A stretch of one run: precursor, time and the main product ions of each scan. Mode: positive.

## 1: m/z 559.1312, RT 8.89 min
m/z, Intensity (%)
73.0474, 3
223.0634, 3
225.0596, 6
281.1751, 3
299.0691, 3
301.0598, 6
356.0749, 4
357.0667, 6
358.0716, 3
559.1301, 100

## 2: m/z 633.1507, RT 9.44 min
m/z, Intensity (%)
223.0608, 3
224.0641, 3
225.0574, 3
299.0645, 2
301.0603, 3
355.0671, 2
356.0718, 5
357.0670, 11
358.0649, 4
633.1501, 100

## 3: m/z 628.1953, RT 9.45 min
m/z, Intensity (%)
223.0629, 52
225.0425, 22
266.9994, 14
285.0097, 36
299.0627, 51
355.0694, 100
356.0688, 36
357.0668, 26
359.0298, 28
371.1010, 34

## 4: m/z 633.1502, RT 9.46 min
m/z, Intensity (%)
223.0636, 5
225.0429, 4
285.0094, 4
287.0071, 4
299.0649, 5
301.0614, 5
355.0667, 8
356.0708, 6
357.0658, 11
633.1495, 100

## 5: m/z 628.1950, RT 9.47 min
m/z, Intensity (%)
223.0622, 65
225.0441, 29
281.0512, 22
285.0092, 50
299.0627, 49
355.0695, 100
356.0704, 36
357.0699, 25
359.0245, 21
371.1022, 24

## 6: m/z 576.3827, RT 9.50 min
m/z, Intensity (%)
123.1162, 4
139.1143, 7
184.8899, 6
279.2340, 5
375.3610, 4
425.3398, 5
559.4666, 8
576.3834, 100

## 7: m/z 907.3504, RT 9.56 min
m/z, Intensity (%)
119.0844, 1
886.3676, 1
887.3682, 1
907.3499, 100

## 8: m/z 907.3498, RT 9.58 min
m/z, Intensity (%)
283.0240, 1
515.1946, 1
886.3758, 1
887.3842, 1
907.3515, 100

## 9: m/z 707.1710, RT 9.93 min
m/z, Intensity (%)
287.0068, 5
299.0627, 4
301.0592, 6
355.0698, 9
356.0715, 5
357.0675, 7
359.0273, 5
360.0291, 4
361.0313, 4
707.1689, 100

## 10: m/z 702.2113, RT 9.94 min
m/z, Intensity (%)
223.0639, 44
224.0641, 15
285.0110, 27
299.0614, 35
355.0697, 100
356.0696, 32
357.0693, 19
359.0287, 46
371.1028, 27
429.0891, 27

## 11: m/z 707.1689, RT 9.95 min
m/z, Intensity (%)
223.0618, 4
225.0618, 2
299.0607, 3
301.0592, 2
355.0681, 5
356.0700, 6
357.0677, 7
361.0254, 4
373.0967, 2
707.1688, 100

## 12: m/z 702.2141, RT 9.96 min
m/z, Intensity (%)
223.0638, 51
225.0429, 20
285.0099, 27
299.0624, 43
355.0695, 100
356.0708, 31
357.0683, 18
359.0294, 45
371.0999, 20
429.0856, 21

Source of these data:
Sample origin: Homo sapiens
MS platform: maXis
Clinical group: HIV infection
Material: blood plasma
Method: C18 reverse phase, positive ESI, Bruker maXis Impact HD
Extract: ethanol-water (9:1)
Data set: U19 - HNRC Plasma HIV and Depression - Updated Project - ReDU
